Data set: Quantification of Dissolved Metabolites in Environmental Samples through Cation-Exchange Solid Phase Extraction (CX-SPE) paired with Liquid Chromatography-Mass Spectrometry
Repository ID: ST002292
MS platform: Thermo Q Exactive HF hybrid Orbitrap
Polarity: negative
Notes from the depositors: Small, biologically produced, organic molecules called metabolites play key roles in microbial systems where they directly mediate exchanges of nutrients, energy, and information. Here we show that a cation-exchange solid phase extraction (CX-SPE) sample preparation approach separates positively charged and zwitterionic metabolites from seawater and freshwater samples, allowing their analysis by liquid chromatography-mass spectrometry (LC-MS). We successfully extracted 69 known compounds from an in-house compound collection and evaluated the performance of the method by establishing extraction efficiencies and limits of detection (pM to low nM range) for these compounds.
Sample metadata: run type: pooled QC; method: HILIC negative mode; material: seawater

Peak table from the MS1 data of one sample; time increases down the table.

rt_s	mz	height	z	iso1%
162	141.000	1.4e5	-	-
162	139.995	9.4e4	-	-
162	199.073	5.1e4	-	-
162	123.950	4.8e4	-	-
162	137.046	4.6e4	-	-
162	147.019	4.3e4	-	-
162	222.969	4.3e4	-	-
163	122.024	3.0e5	-	-
163	203.093	5.2e4	-	-
163	78.973	5.1e4	-	-
163	185.154	4.8e4	-	-
163	326.188	4.7e4	-	-
163	527.982	4.6e4	-	-
164	338.993	2.8e5	-	-
164	140.962	1.8e5	-	-
164	81.952	1.7e5	-	-
164	167.053	1.1e5	-	-
164	61.003	7.8e4	-	-
164	528.004	7.0e4	-	-
164	122.962	6.3e4	-	-
164	139.536	5.6e4	-	-
164	97.947	5.4e4	-	-
164	63.961	4.7e4	-	-
164	148.062	4.4e4	-	-
165	104.993	9.1e4	-	-
165	227.080	8.4e4	-	-
165	140.396	4.7e4	-	-
166	224.944	5.6e4	-	-
166	109.051	5.2e4	-	-
166	144.045	4.6e4	-	-
167	211.912	7.1e4	-	-
167	100.960	4.7e4	-	-
167	140.054	4.6e4	-	-
167	208.043	4.0e4	-	-
168	61.017	2.8e5	-	-
168	214.833	9.6e4	-	-
168	61.027	8.3e4	-	-
168	216.830	4.0e4	-	-
169	205.867	1.7e5	-	-
169	203.869	1.6e5	-	-
169	272.019	1.2e5	-	-
169	346.872	1.2e5	-	-
169	130.930	1.1e5	-	-
169	212.835	9.3e4	-	-
169	221.800	8.1e4	-	-
169	225.796	7.1e4	-	-
169	348.870	6.8e4	-	-
169	560.876	6.4e4	-	-
169	184.109	5.7e4	-	-
169	188.939	5.6e4	-	-
169	212.236	5.6e4	-	-
169	105.935	5.4e4	-	-
169	94.931	4.7e4	-	-
169	217.876	4.2e4	-	-
170	123.011	2.6e5	-	-
170	171.831	2.5e5	-	-
170	125.899	2.5e5	-	-
170	223.798	1.1e5	-	-
170	127.896	7.6e4	-	-
170	173.828	7.4e4	-	-
170	132.928	4.9e4	-	-
170	215.083	4.4e4	-	-
171	136.862	1.5e5	-	-
172	134.864	3.2e5	-	-
172	167.053	1.4e5	-	-
172	229.018	7.2e4	-	-
172	227.105	5.0e4	-	-
172	180.077	4.4e4	-	-
172	197.083	4.2e4	-	-
173	122.035	2.1e5	-	-
173	198.078	1.5e5	-	-
173	173.926	9.0e4	-	-
173	143.035	5.2e4	-	-
173	200.057	5.2e4	-	-
173	260.915	4.9e4	-	-
173	262.913	4.3e4	-	-
174	213.023	1.1e5	-	-
174	176.057	5.9e4	-	-
175	164.986	1.6e5	-	-
175	88.003	6.0e4	-	-
175	88.039	4.4e4	-	-
176	122.035	2.9e5	-	-
176	188.057	7.0e4	-	-
176	147.056	4.7e4	-	-
176	178.073	4.5e4	-	-
176	172.097	4.5e4	-	-
176	153.030	4.3e4	-	-
176	149.054	4.3e4	-	-
178	241.083	8.9e4	-	-
178	126.952	6.7e4	-	-
179	166.957	4.9e4	-	-
179	199.062	3.9e4	-	-
180	128.009	1.0e5	-	-
180	212.019	6.8e4	-	-
181	215.002	1.1e5	-	-
181	104.024	9.3e4	-	-
181	92.032	7.8e4	-	-
181	94.004	5.6e4	-	-
181	187.073	5.0e4	-	-
182	144.066	1.2e5	-	-
